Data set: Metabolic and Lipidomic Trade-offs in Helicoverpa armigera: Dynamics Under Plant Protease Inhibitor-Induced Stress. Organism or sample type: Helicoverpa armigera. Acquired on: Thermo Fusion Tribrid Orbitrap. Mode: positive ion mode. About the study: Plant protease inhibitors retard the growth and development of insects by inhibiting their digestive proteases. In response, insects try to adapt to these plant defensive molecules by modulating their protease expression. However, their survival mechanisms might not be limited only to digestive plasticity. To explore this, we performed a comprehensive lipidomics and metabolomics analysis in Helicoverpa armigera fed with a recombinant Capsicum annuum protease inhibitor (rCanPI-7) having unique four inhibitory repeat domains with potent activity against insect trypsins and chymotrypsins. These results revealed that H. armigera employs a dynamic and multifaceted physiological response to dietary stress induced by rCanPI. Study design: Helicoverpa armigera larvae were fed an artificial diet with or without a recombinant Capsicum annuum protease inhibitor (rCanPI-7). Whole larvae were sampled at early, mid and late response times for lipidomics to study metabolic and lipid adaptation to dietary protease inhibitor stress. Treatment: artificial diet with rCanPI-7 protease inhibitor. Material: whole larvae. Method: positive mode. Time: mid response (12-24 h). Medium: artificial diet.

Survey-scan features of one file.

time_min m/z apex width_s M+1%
9.67 339.287 7.0e4 37 -
9.67 783.531 6.9e4 11 -
9.67 468.386 6.1e4 52 -
9.67 434.394 5.8e4 9 -
9.67 406.275 5.1e4 9 -
9.70 513.480 5.4e5 13 -
9.70 512.536 2.6e5 11 -
9.70 515.960 2.1e5 13 -
9.70 734.468 1.0e5 18 -
9.70 521.416 6.6e4 20 -
9.70 527.431 4.4e4 24 -
9.73 516.437 2.9e5 13 38
9.73 509.076 2.2e5 13 -
9.73 844.502 1.5e5 9 -
9.73 512.548 1.4e5 7 -
9.73 790.545 1.3e5 19 -
9.73 870.543 8.6e4 13 -
9.73 312.163 6.1e4 93 -
9.76 657.503 1.1e6 9 52
9.76 573.445 5.7e5 22 39
9.76 619.501 4.5e5 9 42
9.76 613.419 3.4e5 11 -
9.76 545.414 3.3e5 19 -
9.76 608.484 3.2e5 17 43
9.76 613.440 2.6e5 11 -
9.76 571.429 2.6e5 13 36
9.76 772.545 2.4e5 26 65
9.76 542.475 1.8e5 26 -
9.76 615.435 1.7e5 24 -
9.76 651.513 1.6e5 7 -
9.76 547.430 1.5e5 22 -
9.76 445.285 1.0e5 48 -
9.76 606.505 9.1e4 31 -
9.76 673.477 8.7e4 7 -
9.76 604.459 7.3e4 19 -
9.76 543.399 7.0e4 30 -
9.80 716.518 1.0e6 17 43
9.80 677.529 7.9e5 9 41
9.80 620.521 7.7e5 11 33
9.80 427.375 5.0e5 13 -
9.80 699.539 4.4e5 15 48
9.80 469.325 4.1e5 18 21
9.80 566.474 4.1e5 43 37
9.80 850.452 4.0e5 13 -
9.80 619.487 3.3e5 20 -
9.80 549.448 2.6e5 22 -
9.80 475.386 1.9e5 13 -
9.80 655.474 1.8e5 15 -
9.80 619.429 1.5e5 9 -
9.80 764.510 1.0e5 19 -
9.80 618.513 9.1e4 7 -
9.80 565.479 9.1e4 11 -
9.80 587.462 8.2e4 7 -
9.80 731.550 7.3e4 20 -
9.80 320.285 5.9e4 149 -
9.83 738.463 3.4e5 11 -
9.83 538.444 1.4e5 9 -
9.83 520.337 8.1e4 16 -
9.86 453.331 1.1e6 11 30
9.86 538.516 9.7e5 20 37
9.86 824.587 9.3e5 14 44
9.86 277.214 9.0e5 24 17
9.86 713.490 8.5e5 20 -
9.86 475.375 6.6e5 9 -
9.86 672.572 6.6e5 9 38
9.86 1171.780 5.3e5 9 -
9.86 1182.270 4.9e5 7 99
9.86 202.076 4.8e5 11 -
9.86 602.404 3.9e5 15 -
9.86 598.500 3.4e5 18 -
9.86 557.453 2.9e5 15 -
9.86 333.297 2.8e5 32 -
9.86 598.487 2.6e5 9 -
9.86 570.454 2.4e5 24 -
9.86 734.529 2.3e5 9 -
9.86 366.371 1.5e5 20 -
9.89 835.527 7.8e5 16 65
9.89 781.605 5.0e5 13 -
9.89 857.509 3.9e5 20 -
9.89 860.488 3.3e5 16 56
9.89 511.324 2.0e5 34 -
9.89 428.379 1.6e5 22 -
9.89 496.505 1.2e5 22 -
9.89 555.350 1.1e5 69 -
9.92 818.505 1.1e6 13 51
9.92 639.526 8.4e5 11 -
9.92 791.539 7.0e5 11 145
9.92 774.123 5.9e5 7 -
9.92 787.056 5.6e5 9 -
9.92 780.483 5.6e5 11 44
9.92 1181.312 4.1e5 5 156
9.92 1192.301 3.8e5 11 182
9.92 431.383 3.5e5 16 -
9.92 788.070 2.8e5 11 89
9.92 775.113 2.8e5 7 -
9.92 1193.806 2.7e5 13 -
9.92 675.572 2.2e5 9 -
9.92 661.509 2.2e5 11 -
9.92 1171.277 2.2e5 7 -
9.92 796.543 1.9e5 14 -
9.92 978.753 1.7e5 13 -
9.92 725.554 1.3e5 14 -
9.92 935.653 1.2e5 9 -
9.92 506.453 1.1e5 9 -
9.95 750.025 4.8e5 9 72
9.95 678.502 4.0e5 11 51
9.95 780.472 3.6e5 9 -
9.95 760.543 3.2e5 20 -
9.95 1140.298 2.8e5 5 99
9.95 293.209 2.2e5 121 -
9.95 830.565 1.4e5 24 -
9.95 645.492 1.3e5 20 -
9.98 614.532 4.5e5 26 54
9.98 393.406 1.4e5 20 -
9.98 419.349 1.3e5 7 -
9.98 826.590 1.2e5 24 -
10.01 407.287 1.0e6 17 25
10.01 426.427 7.0e5 15 26
10.01 938.504 2.5e5 18 -
10.01 1006.491 1.9e5 11 -
10.01 537.448 1.7e5 34 -
10.01 533.337 1.3e5 23 -
10.01 553.386 1.2e5 9 -
10.01 465.140 6.9e4 17 -
10.04 675.504 8.2e5 13 31
10.04 531.404 5.8e5 15 38
10.04 516.422 2.8e5 15 -
10.04 545.414 5.9e4 17 -
10.04 468.386 5.9e4 15 -
10.07 776.576 1.0e6 17 42
10.07 902.570 7.2e5 15 47
10.07 726.502 5.5e5 17 47
10.07 589.479 5.2e5 13 33
10.07 608.461 1.8e5 13 -
10.07 663.450 1.5e5 207 -
10.07 511.372 1.3e5 17 -
10.07 886.546 8.6e4 12 -
10.07 723.472 7.8e4 12 -
10.10 570.506 1.0e6 17 37
10.10 617.510 6.5e5 17 39
10.10 624.516 6.1e5 28 39
10.10 769.494 6.0e5 15 -
10.10 657.503 5.5e5 21 -
10.10 705.550 4.3e5 21 42
10.10 528.495 4.2e5 17 33
10.10 470.359 2.3e5 15 -
10.10 522.412 1.6e5 17 -
10.10 709.521 1.1e5 21 -
10.10 484.469 1.0e5 15 -
10.10 565.535 7.7e4 15 -
10.10 619.428 6.0e4 12 -
10.13 279.230 1.1e6 34 -
10.13 704.518 1.1e6 23 43
10.13 575.499 1.0e6 15 45
10.13 747.512 9.5e5 17 43
10.13 794.573 8.1e5 12 47
10.13 671.460 5.9e5 15 34
10.13 760.507 4.4e5 21 42
10.13 739.530 3.5e5 15 62
10.13 635.509 2.9e5 17 38
10.13 530.417 2.5e5 26 43
10.13 791.476 1.8e5 15 -
10.13 761.542 1.6e5 26 -
10.13 746.559 1.1e5 19 -
10.13 533.427 9.6e4 8 -
10.13 339.287 8.7e4 19 -
10.13 281.245 8.4e4 17 -
10.13 482.402 7.5e4 19 -
10.13 269.209 7.0e4 21 -
10.13 565.479 6.3e4 17 -
10.13 879.490 5.7e4 12 -
10.13 547.468 5.4e4 13 -
10.13 681.478 4.5e4 10 -
10.16 861.543 7.0e5 17 50
10.16 607.489 5.8e5 19 41
10.16 883.525 5.1e5 14 49
10.16 799.528 4.9e5 15 -
10.16 623.458 1.9e5 17 46
10.16 905.506 1.5e5 19 50
10.16 965.699 1.3e5 14 -
10.16 563.463 1.1e5 17 -
10.16 353.266 8.7e4 17 -
10.16 556.490 8.7e4 15 -
10.16 261.219 7.4e4 21 -
10.16 516.474 7.2e4 14 -
10.16 512.413 6.6e4 13 -
10.20 790.554 8.2e5 15 47
10.20 629.471 6.3e5 19 36
10.20 696.536 6.2e5 17 44
10.20 429.370 5.2e5 25 36
10.20 770.498 2.1e5 15 -
10.20 571.430 1.2e5 15 -
10.20 467.298 9.8e4 19 -
10.20 747.596 7.2e4 10 -
10.20 620.504 6.6e4 10 -
10.23 297.240 6.1e5 30 -
10.23 790.531 5.3e5 16 -
10.23 601.515 4.2e5 24 43
10.23 624.552 2.8e5 16 51
10.23 736.528 2.6e5 14 41
